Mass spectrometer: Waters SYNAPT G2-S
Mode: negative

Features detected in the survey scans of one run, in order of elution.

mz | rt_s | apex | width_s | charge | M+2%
720.483 | 717 | 7.3e2 | 7 | - | -
735.514 | 717 | 7.2e2 | 10 | - | -
817.556 | 717 | 6.9e2 | 10 | - | -
757.525 | 717 | 6.8e2 | 6 | - | -
843.513 | 717 | 6.5e2 | 14 | - | -
786.503 | 717 | 6.4e2 | 18 | - | -
860.541 | 717 | 6.1e2 | 8 | - | -
846.516 | 717 | 6.0e2 | 9 | - | -
738.516 | 717 | 5.8e2 | 7 | - | -
671.462 | 717 | 5.7e2 | 14 | - | -
358.241 | 717 | 5.5e2 | 8 | - | -
829.579 | 717 | 4.9e2 | 14 | - | -
863.560 | 717 | 4.9e2 | 8 | 1 | -
706.509 | 717 | 4.6e2 | 9 | - | -
775.546 | 718 | 4.7e3 | 10 | - | -
774.539 | 718 | 4.0e3 | 10 | - | -
762.506 | 718 | 3.6e3 | 9 | 1 | -
524.277 | 718 | 3.5e3 | 10 | 1 | -
736.491 | 718 | 3.3e3 | 7 | 1 | -
700.527 | 718 | 2.8e3 | 10 | 1 | 19
370.278 | 718 | 2.8e3 | 7 | 1 | -
741.523 | 718 | 2.7e3 | 10 | - | -
478.294 | 718 | 2.6e3 | 11 | 1 | -
721.500 | 718 | 2.5e3 | 10 | - | -
771.515 | 718 | 2.4e3 | 9 | 1 | -
765.523 | 718 | 2.2e3 | 10 | - | -
738.504 | 718 | 1.8e3 | 9 | - | -
809.550 | 718 | 1.7e3 | 10 | - | -
726.542 | 718 | 1.7e3 | 7 | - | -
818.503 | 718 | 1.6e3 | 10 | - | -
668.618 | 718 | 1.6e3 | 6 | - | -
666.603 | 718 | 1.6e3 | 7 | - | -
834.523 | 718 | 1.6e3 | 9 | - | -
707.485 | 718 | 1.6e3 | 9 | - | -
526.292 | 718 | 1.5e3 | 10 | 1 | -
794.531 | 718 | 1.4e3 | 9 | 1 | 41
733.501 | 718 | 1.2e3 | 10 | 1 | -
810.525 | 718 | 1.1e3 | 11 | - | -
528.309 | 718 | 1.1e3 | 10 | - | -
353.343 | 718 | 1.0e3 | 3 | - | -
731.523 | 718 | 1.0e3 | 10 | 1 | -
869.514 | 718 | 9.9e2 | 9 | - | -
831.572 | 718 | 9.3e2 | 14 | 1 | -
117.929 | 718 | 8.7e2 | 7 | - | -
795.515 | 718 | 8.4e2 | 9 | 1 | -
582.510 | 718 | 8.0e2 | 7 | - | -
822.530 | 718 | 7.7e2 | 7 | - | -
756.517 | 718 | 7.6e2 | 9 | - | -
803.573 | 718 | 7.5e2 | 14 | - | -
842.672 | 718 | 7.4e2 | 10 | - | -
801.550 | 718 | 7.1e2 | 7 | - | -
729.505 | 718 | 7.0e2 | 7 | - | -
688.493 | 718 | 7.0e2 | 8 | 1 | -
882.520 | 718 | 6.4e2 | 7 | - | -
676.491 | 718 | 6.2e2 | 7 | - | -
872.538 | 718 | 6.2e2 | 7 | - | -
794.504 | 718 | 6.0e2 | 10 | - | -
677.475 | 718 | 6.0e2 | 8 | 1 | -
846.534 | 718 | 5.3e2 | 8 | - | -
798.535 | 718 | 5.3e2 | 10 | 1 | -
672.496 | 718 | 5.1e2 | 9 | - | -
761.476 | 718 | 5.0e2 | 21 | - | -
782.533 | 718 | 5.0e2 | 11 | - | -
815.578 | 718 | 4.9e2 | 10 | 1 | -
713.489 | 718 | 4.8e2 | 7 | - | -
664.586 | 718 | 4.6e2 | 8 | - | -
777.522 | 718 | 4.5e2 | 9 | - | -
786.528 | 719 | 2.0e3 | 10 | 1 | -
371.281 | 719 | 1.3e3 | 9 | - | -
476.277 | 719 | 1.1e3 | 22 | 1 | -
699.496 | 719 | 7.1e2 | 7 | - | -
366.246 | 719 | 5.7e2 | 8 | - | -
770.575 | 719 | 5.6e2 | 8 | - | -
858.520 | 720 | 1.3e3 | 11 | - | -
691.511 | 720 | 1.1e3 | 15 | 1 | -
772.476 | 720 | 7.5e2 | 6 | 1 | -
705.501 | 720 | 6.7e2 | 10 | - | -
502.293 | 720 | 6.6e2 | 9 | - | -
841.504 | 720 | 6.5e2 | 11 | - | -
787.499 | 720 | 6.0e2 | 11 | - | -
724.497 | 720 | 6.0e2 | 7 | - | -
357.279 | 721 | 4.5e3 | 4 | - | -
764.521 | 721 | 4.4e3 | 10 | - | -
801.563 | 721 | 1.3e3 | 10 | - | -
718.532 | 721 | 1.0e3 | 10 | - | -
694.474 | 721 | 1.0e3 | 10 | - | -
736.519 | 721 | 1.0e3 | 10 | 1 | -
874.556 | 721 | 9.5e2 | 10 | - | -
818.563 | 721 | 9.3e2 | 8 | 1 | -
789.522 | 721 | 7.5e2 | 12 | - | -
727.545 | 721 | 7.2e2 | 12 | - | -
591.443 | 721 | 7.1e2 | 10 | 1 | -
498.262 | 721 | 6.9e2 | 10 | - | -
712.490 | 721 | 6.4e2 | 9 | - | -
752.522 | 721 | 5.8e2 | 11 | - | -
620.597 | 721 | 5.4e2 | 7 | - | -
720.525 | 721 | 5.2e2 | 14 | - | -
843.672 | 721 | 5.1e2 | 9 | - | -
778.542 | 721 | 4.8e2 | 9 | - | -
761.489 | 721 | 4.5e2 | 10 | - | -
810.534 | 722 | 1.7e3 | 11 | - | -
778.569 | 722 | 1.0e3 | 17 | - | -
667.604 | 722 | 7.5e2 | 10 | - | -
787.511 | 722 | 6.2e2 | 18 | - | -
720.494 | 722 | 5.9e2 | 11 | - | -
800.456 | 722 | 4.5e2 | 11 | 1 | -
657.577 | 723 | 4.4e2 | 5 | - | -
400.252 | 724 | 1.3e3 | 5 | - | -
308.295 | 725 | 1.0e3 | 5 | - | -
966.424 | 725 | 7.0e2 | 15 | - | -
307.264 | 727 | 4.6e3 | 5 | - | -
842.461 | 729 | 2.1e3 | 24 | - | -
479.298 | 729 | 7.0e2 | 8 | - | -
892.477 | 729 | 5.5e2 | 22 | 1 | -
890.463 | 730 | 8.4e2 | 16 | 1 | -
869.514 | 730 | 6.3e2 | 8 | - | -
480.313 | 730 | 5.9e2 | 8 | - | -
723.492 | 730 | 4.9e2 | 14 | - | -
847.448 | 730 | 4.8e2 | 9 | - | -
526.296 | 731 | 9.2e2 | 10 | - | -
771.517 | 731 | 8.6e2 | 12 | - | -
805.558 | 731 | 7.9e2 | 19 | - | -
485.272 | 731 | 7.2e2 | 6 | 1 | -
656.574 | 732 | 7.3e2 | 11 | - | -
864.444 | 732 | 7.1e2 | 7 | - | -
797.531 | 732 | 5.6e2 | 10 | - | -
777.564 | 733 | 8.4e2 | 12 | - | -
804.553 | 733 | 4.9e2 | 12 | - | -
774.529 | 737 | 7.1e2 | 8 | - | -
843.454 | 739 | 4.9e2 | 9 | - | -
732.562 | 740 | 3.5e3 | 9 | 1 | -
269.248 | 740 | 2.7e3 | 4 | - | -
795.559 | 740 | 1.8e3 | 8 | 1 | -
832.485 | 740 | 1.6e3 | 9 | 1 | 18
333.279 | 740 | 7.7e2 | 6 | - | -
770.539 | 740 | 7.3e2 | 10 | - | -
695.474 | 740 | 5.5e2 | 6 | - | -
752.558 | 740 | 5.1e2 | 7 | - | -
778.566 | 741 | 2.0e3 | 11 | 1 | 13
295.264 | 743 | 8.9e2 | 6 | - | -
359.295 | 744 | 1.1e3 | 4 | - | -
449.436 | 746 | 6.5e2 | 17 | 1 | -
859.535 | 746 | 5.4e2 | 13 | - | -
817.508 | 748 | 6.4e2 | 12 | - | -
297.244 | 748 | 6.2e2 | 9 | - | -
786.508 | 749 | 5.2e2 | 14 | - | -
883.520 | 749 | 5.1e2 | 15 | - | -
762.507 | 751 | 1.4e3 | 9 | - | -
736.491 | 751 | 1.0e3 | 12 | - | -
719.457 | 751 | 5.9e2 | 19 | - | -
480.307 | 751 | 5.1e2 | 14 | - | -
817.553 | 751 | 4.8e2 | 8 | - | -
636.429 | 752 | 4.0e3 | 8 | 1 | 16
789.537 | 752 | 5.7e2 | 9 | - | -
727.552 | 752 | 4.7e2 | 7 | 1 | -
718.517 | 752 | 4.7e2 | 6 | - | -
599.500 | 753 | 1.0e3 | 8 | - | -
605.330 | 753 | 7.0e2 | 8 | 1 | -
905.594 | 753 | 4.9e2 | 11 | - | -
797.535 | 753 | 4.8e2 | 5 | - | -
502.285 | 754 | 5.2e2 | 15 | - | -
723.505 | 755 | 1.0e3 | 13 | - | -
549.524 | 755 | 5.3e2 | 20 | - | -
341.269 | 756 | 1.8e3 | 4 | - | -
773.535 | 761 | 9.0e2 | 9 | - | -
776.556 | 763 | 3.7e3 | 7 | 1 | -
327.291 | 763 | 3.7e3 | 4 | - | -
808.547 | 763 | 2.4e3 | 7 | 1 | -
690.509 | 763 | 1.7e3 | 8 | - | -
476.277 | 763 | 1.4e3 | 7 | 1 | -
409.311 | 763 | 1.4e3 | 4 | - | -
793.499 | 763 | 1.3e3 | 4 | 1 | -
786.526 | 763 | 1.3e3 | 8 | 1 | -
817.499 | 763 | 1.3e3 | 10 | 1 | -
771.518 | 763 | 1.2e3 | 6 | 1 | 34
802.570 | 763 | 1.2e3 | 6 | 1 | -
838.560 | 763 | 1.1e3 | 5 | - | -
608.523 | 763 | 1.0e3 | 4 | - | -
498.263 | 763 | 9.3e2 | 6 | - | -
341.270 | 763 | 8.8e2 | 6 | - | -
733.500 | 763 | 8.3e2 | 7 | - | -
791.485 | 763 | 8.2e2 | 4 | - | -
707.485 | 763 | 7.5e2 | 12 | - | -
794.529 | 763 | 7.5e2 | 8 | - | -
887.564 | 763 | 6.9e2 | 7 | 1 | -
746.567 | 763 | 6.7e2 | 11 | 1 | -
885.543 | 763 | 6.4e2 | 6 | - | -
836.543 | 763 | 6.3e2 | 8 | 1 | -
762.567 | 763 | 6.3e2 | 9 | - | -
719.469 | 763 | 6.2e2 | 18 | - | -
818.565 | 763 | 6.2e2 | 22 | 1 | -
874.556 | 763 | 6.0e2 | 6 | 1 | -
817.560 | 763 | 6.0e2 | 16 | - | -
835.524 | 763 | 5.8e2 | 10 | - | -
813.545 | 763 | 5.7e2 | 12 | - | -
869.471 | 763 | 5.4e2 | 16 | - | -
337.204 | 763 | 5.4e2 | 8 | - | -
759.518 | 763 | 5.0e2 | 10 | - | -
620.599 | 763 | 5.0e2 | 4 | - | -
800.451 | 763 | 5.0e2 | 33 | - | -
